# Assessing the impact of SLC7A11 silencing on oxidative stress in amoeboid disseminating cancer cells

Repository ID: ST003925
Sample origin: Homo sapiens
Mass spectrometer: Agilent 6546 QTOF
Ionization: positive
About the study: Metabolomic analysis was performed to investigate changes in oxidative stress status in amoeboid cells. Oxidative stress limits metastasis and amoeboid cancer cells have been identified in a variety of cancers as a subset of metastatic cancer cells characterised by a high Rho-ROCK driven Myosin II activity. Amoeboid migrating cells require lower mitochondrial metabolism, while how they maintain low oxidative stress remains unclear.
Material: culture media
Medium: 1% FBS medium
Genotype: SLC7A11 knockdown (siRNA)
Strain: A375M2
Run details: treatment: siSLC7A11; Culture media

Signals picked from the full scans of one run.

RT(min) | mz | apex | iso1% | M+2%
14.31 | 424.105 | 2.8e4 | 30 | -
14.31 | 536.274 | 1.9e4 | 36 | -
14.33 | 196.905 | 2.2e4 | - | -
14.34 | 589.444 | 1.2e4 | 38 | -
14.36 | 242.280 | 2.1e4 | - | -
14.36 | 116.939 | 6.7e3 | - | -
14.38 | 611.426 | 1.7e4 | - | -
14.44 | 612.429 | 7.3e3 | - | -
14.46 | 664.191 | 1.2e4 | 38 | -
14.48 | 608.225 | 2.3e4 | 37 | -
14.48 | 626.236 | 1.3e4 | - | -
14.48 | 345.081 | 1.2e4 | - | -
14.48 | 332.595 | 7.0e3 | - | -
14.48 | 710.187 | 6.4e3 | - | -
14.49 | 336.172 | 7.1e3 | - | -
14.53 | 102.924 | 6.8e3 | - | -
14.54 | 337.193 | 6.5e3 | - | -
14.58 | 523.173 | 2.8e4 | 27 | -
14.59 | 539.388 | 5.6e3 | - | -
14.63 | 627.642 | 1.1e4 | - | -
14.66 | 118.919 | 1.6e4 | - | -
14.68 | 212.115 | 7.6e3 | - | -
14.71 | 320.254 | 3.4e4 | 25 | -
14.71 | 147.078 | 1.7e4 | - | -
14.73 | 382.191 | 8.1e3 | - | -
14.74 | 336.249 | 1.4e4 | - | -
14.74 | 191.103 | 6.8e3 | - | -
14.74 | 477.157 | 6.3e3 | - | -
14.78 | 365.187 | 6.5e3 | - | -
14.81 | 557.213 | 9.2e3 | - | -
14.86 | 274.270 | 2.6e4 | 19 | -
14.86 | 313.353 | 1.2e4 | - | -
14.88 | 213.143 | 2.0e4 | - | -
14.88 | 453.204 | 1.3e4 | - | -
14.89 | 338.337 | 3.6e4 | 22 | -
14.89 | 377.345 | 1.8e4 | 32 | -
14.89 | 240.229 | 8.4e3 | - | -
14.89 | 320.326 | 6.9e3 | - | -
14.89 | 301.281 | 6.1e3 | - | -
14.93 | 353.225 | 6.9e3 | - | -
14.93 | 298.866 | 5.7e3 | - | -
14.94 | 318.295 | 1.7e4 | - | -
14.94 | 340.277 | 1.4e4 | - | -
14.96 | 539.146 | 1.8e4 | 39 | -
14.99 | 214.915 | 2.8e4 | - | -
14.99 | 453.180 | 7.0e3 | - | -
15.01 | 362.322 | 7.4e3 | - | -
15.06 | 335.100 | 1.3e4 | - | -
15.06 | 548.333 | 5.6e3 | - | -
15.09 | 249.218 | 2.4e4 | 23 | -
15.11 | 365.272 | 2.1e4 | 26 | -
15.11 | 399.193 | 1.8e4 | - | -
15.13 | 505.327 | 2.2e4 | 29 | -
15.13 | 343.291 | 1.2e4 | - | -
15.13 | 240.229 | 9.0e3 | - | -
15.14 | 353.225 | 9.8e3 | - | -
15.19 | 523.173 | 2.8e4 | 33 | -
15.19 | 583.248 | 8.2e3 | - | -
15.24 | 451.224 | 7.5e3 | - | -
15.26 | 353.384 | 8.4e3 | - | -
15.29 | 250.174 | 1.4e4 | - | -
15.34 | 397.178 | 1.6e4 | - | -
15.34 | 466.235 | 1.1e4 | - | -
15.34 | 773.265 | 9.0e3 | - | -
15.36 | 200.235 | 6.9e3 | - | -
15.38 | 441.204 | 9.8e3 | - | -
15.41 | 261.221 | 2.0e4 | - | -
15.43 | 471.213 | 7.6e3 | 47 | -
15.43 | 262.224 | 7.1e3 | - | -
15.46 | 458.342 | 6.8e3 | - | -
15.48 | 638.150 | 2.0e4 | 59 | -
15.48 | 301.071 | 1.1e4 | - | -
15.49 | 614.173 | 1.7e4 | 39 | -
15.49 | 320.200 | 1.0e4 | - | -
15.49 | 1231.329 | 7.4e3 | 75 | 49
15.51 | 435.149 | 2.8e4 | 25 | -
15.51 | 700.122 | 6.9e3 | 47 | -
15.51 | 1253.310 | 6.4e3 | 87 | -
15.53 | 426.158 | 8.1e3 | 29 | -
15.63 | 664.193 | 4.0e4 | 36 | 15
15.63 | 214.250 | 2.7e4 | 17 | -
15.63 | 1162.616 | 7.2e3 | 99 | 55
15.68 | 453.071 | 3.3e4 | 28 | -
15.68 | 472.297 | 3.3e4 | 35 | 8
15.68 | 414.295 | 1.9e4 | 34 | -
15.68 | 432.306 | 1.5e4 | 34 | -
15.68 | 367.131 | 9.7e3 | - | -
15.68 | 494.279 | 8.1e3 | - | -
15.68 | 274.095 | 6.7e3 | - | -
15.68 | 488.264 | 5.6e3 | - | -
15.71 | 523.176 | 6.1e3 | - | -
15.73 | 230.245 | 3.2e4 | 15 | -
15.73 | 547.235 | 6.3e3 | - | -
15.74 | 628.337 | 6.3e3 | - | -
15.76 | 381.184 | 2.3e4 | 26 | -
15.78 | 295.088 | 5.7e3 | - | -
15.79 | 387.317 | 8.1e3 | - | -
15.81 | 387.136 | 7.4e3 | - | -
15.81 | 228.265 | 7.1e3 | - | -
15.81 | 555.382 | 6.3e3 | - | -
15.83 | 207.030 | 6.2e3 | - | -
15.84 | 1051.794 | 6.6e3 | - | -
15.86 | 435.230 | 9.2e3 | 46 | -
15.89 | 611.239 | 2.0e4 | 49 | -
15.89 | 409.175 | 7.8e3 | - | -
15.91 | 773.265 | 7.6e3 | - | -
15.93 | 387.138 | 7.1e3 | - | -
15.94 | 467.154 | 2.7e4 | 29 | -
15.98 | 294.237 | 8.9e3 | - | -
15.98 | 102.090 | 8.5e3 | - | -
15.99 | 158.152 | 3.4e4 | 14 | -
15.99 | 272.255 | 1.4e4 | 22 | -
15.99 | 389.179 | 5.7e3 | - | -
16.01 | 402.316 | 8.7e3 | - | -
16.03 | 563.370 | 1.3e4 | 40 | -
16.03 | 363.293 | 7.9e3 | - | -
16.04 | 326.374 | 1.8e4 | 26 | -
16.04 | 296.179 | 6.5e3 | - | -
16.06 | 273.106 | 2.7e4 | 17 | -
16.06 | 472.298 | 6.2e3 | - | -
16.08 | 247.128 | 3.3e4 | 16 | -
16.11 | 277.249 | 2.2e4 | - | -
16.13 | 341.385 | 1.6e4 | 27 | -
16.13 | 649.625 | 9.2e3 | - | -
16.16 | 789.240 | 8.3e3 | 37 | -
16.18 | 664.194 | 8.6e3 | 48 | -
16.18 | 555.382 | 8.0e3 | - | -
16.19 | 236.897 | 1.0e4 | - | -
16.21 | 538.247 | 9.6e3 | 44 | -
16.26 | 271.185 | 1.3e4 | 23 | -
16.26 | 455.219 | 1.2e4 | 32 | -
16.28 | 555.362 | 7.1e3 | - | -
16.28 | 486.162 | 6.6e3 | - | -
16.29 | 773.267 | 3.6e4 | 42 | 11
16.33 | 353.226 | 1.3e4 | 26 | -
16.34 | 340.354 | 9.4e3 | - | -
16.36 | 265.102 | 1.9e4 | 15 | -
16.36 | 329.313 | 6.7e3 | - | -
16.38 | 337.122 | 2.3e4 | - | -
16.39 | 262.141 | 8.2e3 | - | -
16.41 | 309.127 | 3.2e4 | 20 | -
16.41 | 339.151 | 2.3e4 | 23 | -
16.41 | 277.177 | 2.0e4 | 24 | -
16.41 | 333.133 | 7.4e3 | - | -
16.43 | 342.370 | 7.9e3 | - | -
16.46 | 555.395 | 7.1e3 | - | -
16.48 | 648.220 | 7.3e3 | 29 | -
16.49 | 409.142 | 7.3e3 | - | -
16.51 | 220.932 | 6.4e3 | - | -
16.53 | 555.385 | 1.0e4 | - | -
16.54 | 555.364 | 9.5e3 | - | -
16.58 | 309.128 | 2.6e4 | - | -
16.58 | 419.237 | 1.3e4 | 30 | -
16.59 | 435.210 | 7.5e3 | - | -
16.61 | 288.918 | 6.9e3 | - | -
16.61 | 489.296 | 6.0e3 | 48 | -
16.63 | 342.369 | 8.9e3 | 29 | -
16.63 | 489.300 | 6.6e3 | 43 | -
16.64 | 627.645 | 7.3e3 | - | -
16.66 | 785.269 | 6.4e3 | 44 | -
16.68 | 769.297 | 2.5e4 | 39 | 13
16.68 | 447.122 | 9.2e3 | - | -
16.68 | 524.366 | 8.8e3 | - | -
16.71 | 372.117 | 8.6e3 | 31 | -
16.74 | 299.180 | 9.9e3 | - | -
16.76 | 546.347 | 9.3e3 | - | -
16.78 | 340.354 | 1.5e4 | 28 | -
16.78 | 519.251 | 9.7e3 | - | -
16.81 | 104.106 | 8.6e3 | - | -
16.81 | 619.193 | 8.3e3 | 37 | -
16.83 | 417.139 | 2.8e4 | 23 | -
16.83 | 228.267 | 5.7e3 | - | -
16.84 | 311.182 | 3.6e4 | 23 | -
16.84 | 255.120 | 3.3e4 | 12 | -
16.84 | 209.115 | 2.1e4 | 12 | -
16.84 | 419.155 | 1.7e4 | 34 | -
16.84 | 555.373 | 1.2e4 | - | -
16.84 | 349.130 | 1.1e4 | 26 | -
16.84 | 555.393 | 8.8e3 | - | -
16.86 | 355.146 | 4.1e4 | 19 | -
16.86 | 237.110 | 2.3e4 | 21 | -
16.86 | 419.169 | 8.8e3 | - | -
16.86 | 349.138 | 7.1e3 | - | -
16.86 | 293.067 | 6.8e3 | - | -
16.88 | 383.179 | 6.7e3 | - | -
16.88 | 917.596 | 5.7e3 | 55 | -
16.89 | 403.196 | 1.6e4 | 25 | -
16.89 | 515.277 | 1.6e4 | 35 | -
16.91 | 342.370 | 1.3e4 | 31 | -
16.94 | 369.184 | 2.2e4 | 23 | -
16.96 | 374.323 | 2.1e4 | 24 | -
16.96 | 340.353 | 1.7e4 | 36 | -
16.96 | 1053.813 | 6.1e3 | - | -
16.98 | 587.299 | 5.8e3 | 37 | -
16.99 | 555.384 | 1.0e4 | - | -
16.99 | 277.175 | 9.2e3 | - | -
17.01 | 365.310 | 2.4e4 | 21 | -
17.01 | 393.306 | 1.2e4 | 25 | -
17.01 | 879.711 | 7.6e3 | 61 | -
17.01 | 122.070 | 6.1e3 | - | -
